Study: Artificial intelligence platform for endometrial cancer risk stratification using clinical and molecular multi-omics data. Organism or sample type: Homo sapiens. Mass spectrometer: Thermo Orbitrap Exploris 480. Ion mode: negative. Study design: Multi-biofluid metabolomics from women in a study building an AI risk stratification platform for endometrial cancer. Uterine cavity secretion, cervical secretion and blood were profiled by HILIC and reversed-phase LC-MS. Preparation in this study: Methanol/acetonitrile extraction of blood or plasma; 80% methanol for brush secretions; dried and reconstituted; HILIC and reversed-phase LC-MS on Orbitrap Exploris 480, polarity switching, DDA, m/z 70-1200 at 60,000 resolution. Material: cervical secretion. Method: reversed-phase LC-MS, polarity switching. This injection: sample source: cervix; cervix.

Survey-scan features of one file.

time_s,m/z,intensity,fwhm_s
266,200.129,3.5e5,8
267,311.140,8.9e5,5
267,73.029,7.3e5,7
267,673.803,5.6e5,4
267,179.035,5.3e5,7
267,562.251,2.9e5,5
267,203.092,4.2e5,5
268,183.030,1.8e6,4
268,268.007,1.7e6,4
268,766.835,1.0e6,4
268,99.009,3.2e5,5
269,209.045,1.5e6,5
269,531.213,2.9e5,4
269,777.826,2.9e5,3
269,497.334,9.1e5,4
269,116.972,6.6e5,7
269,569.264,3.7e5,3
269,372.214,2.6e5,4
270,611.311,2.2e6,4
270,103.040,1.2e6,20
270,143.071,3.9e5,10
270,501.218,3.1e5,4
270,250.106,3.0e5,4
270,184.134,3.0e5,4
270,568.256,2.9e5,3
271,338.172,2.6e5,5
271,345.155,9.7e5,5
272,252.122,6.9e5,3
272,312.143,6.5e5,4
272,170.119,4.0e5,4
273,528.268,1.4e6,4
273,244.119,3.1e5,3
273,539.259,2.7e5,3
273,273.034,2.6e6,5
273,742.307,7.6e5,3
273,753.298,4.4e5,3
275,224.129,1.7e6,4
275,302.161,1.1e6,4
275,224.056,4.5e5,7
275,278.116,3.6e5,4
275,305.135,3.4e5,3
275,292.025,2.9e5,137
275,208.061,1.7e6,4
275,180.067,4.1e5,5
275,206.082,2.6e5,5
276,165.056,1.6e6,7
277,103.040,1.2e6,7
277,556.273,4.8e5,3
277,151.040,3.2e5,5
277,147.045,2.6e5,5
277,212.002,3.0e6,7
277,244.072,1.9e6,4
277,117.929,8.7e5,42
277,73.029,8.3e5,23
277,246.069,6.1e5,3
277,855.848,5.1e5,5
277,344.102,3.8e5,3
277,187.097,2.6e5,7
278,115.921,2.6e6,35
278,395.216,2.4e6,3
278,284.081,2.2e6,3
278,290.098,1.7e6,3
278,271.091,1.2e6,3
278,350.119,9.8e5,3
278,83.025,9.5e5,19
278,300.054,7.9e5,3
278,882.868,6.1e5,5
278,366.084,6.0e5,4
278,372.101,6.0e5,3
278,168.103,5.9e5,3
278,144.012,5.8e5,3
278,254.101,4.7e5,3
278,454.104,4.2e5,3
278,142.124,4.2e5,3
278,432.123,3.9e5,4
278,247.119,3.5e5,4
278,169.087,3.2e5,4
278,155.002,2.9e5,102
278,286.039,2.9e5,3
278,243.124,2.6e5,9
279,298.127,2.6e5,4
279,202.108,9.0e5,6
281,359.125,1.2e6,3
281,96.970,1.0e6,5
281,164.035,7.8e5,5
281,195.066,6.4e5,3
281,250.014,4.9e5,135
281,249.013,4.0e5,5
281,381.107,3.0e5,3
281,234.976,9.3e5,240
281,544.203,4.0e5,7
281,172.098,3.2e5,4
282,264.122,1.0e6,4
282,324.143,7.9e5,3
282,198.150,4.6e5,3
282,345.073,3.7e5,5
283,600.389,2.1e6,3
283,624.434,1.6e6,3
283,564.413,1.3e6,3
283,136.040,1.1e6,4
283,724.395,5.9e5,3
283,240.124,5.0e5,6
283,92.051,2.6e5,5
283,330.149,1.3e6,4
283,78.959,8.2e5,17
283,806.818,5.3e5,5
284,231.077,7.7e5,4
284,340.187,2.6e5,4
285,230.140,6.8e5,4
285,419.137,5.3e5,5
285,233.106,4.2e5,3
285,334.169,3.4e5,4
285,257.151,3.1e5,3
285,170.119,2.8e5,5
285,669.346,4.2e5,4
285,329.123,4.0e5,11
285,687.885,2.7e5,4
286,236.093,1.2e6,5
286,217.039,3.1e5,110
287,103.040,1.1e6,13
287,391.571,3.1e5,9
287,217.108,2.7e5,5
288,274.112,9.8e5,4
288,83.025,9.4e5,7
288,196.134,4.6e5,4
288,296.094,3.6e5,4
288,472.728,3.1e5,4
289,204.923,1.8e6,6
289,206.920,1.0e6,7
289,774.822,6.4e5,4
289,532.197,3.0e5,3
289,370.180,2.6e5,4
290,96.970,1.1e6,7
290,198.114,6.2e5,4
291,199.098,3.8e5,9
291,127.001,5.7e5,67
291,843.371,3.0e5,4
293,204.067,2.9e6,5
293,137.024,2.4e6,6
293,740.492,6.1e5,3
293,749.384,4.4e5,3
293,222.002,4.2e5,6
293,93.035,3.8e5,7
293,713.474,2.7e5,4
293,357.203,2.7e5,5
293,115.921,2.7e6,11
293,213.964,1.1e6,5
293,111.082,4.8e5,4
294,218.082,2.4e6,4
294,195.064,1.4e6,4
294,300.085,3.9e5,3
294,277.067,2.6e5,4
295,103.040,1.0e6,6
295,201.113,4.0e5,17
297,759.368,6.7e5,4
297,101.934,5.2e5,33
297,255.135,3.8e5,3
298,689.808,6.8e5,4
299,159.103,1.1e6,4
299,220.095,5.9e5,4
299,280.117,4.1e5,4
299,225.008,2.0e6,4
299,154.124,3.6e5,4
299,224.129,3.5e5,4
299,226.007,2.6e5,3
300,172.098,1.2e6,4
300,238.072,3.6e5,4
300,167.108,3.0e5,7
301,96.970,1.0e6,17
301,157.087,8.9e5,7
301,78.959,6.5e5,6
301,343.224,5.7e5,6
301,418.160,7.2e5,4
301,230.997,3.9e5,5
302,217.108,7.9e5,5
303,556.244,3.2e5,4
303,186.114,9.8e5,5
304,175.098,1.1e6,5
304,383.704,3.0e5,3
305,566.192,1.9e6,5
305,539.172,1.2e6,4
305,503.196,1.2e6,4
305,171.066,1.0e6,4
305,449.204,3.2e5,4
305,570.186,2.5e5,4
305,115.921,2.9e6,13
305,211.098,2.8e6,4
305,277.069,2.3e6,3
305,359.072,8.2e5,3
305,101.934,5.3e5,8
305,183.103,4.9e5,4
305,653.266,4.2e5,5
305,155.071,4.1e5,5
305,327.193,3.5e5,3
305,543.167,3.4e5,4
305,563.217,2.7e5,4
306,485.166,2.8e5,5
307,305.223,2.3e6,4
307,462.191,1.3e6,9
307,541.246,3.3e5,5
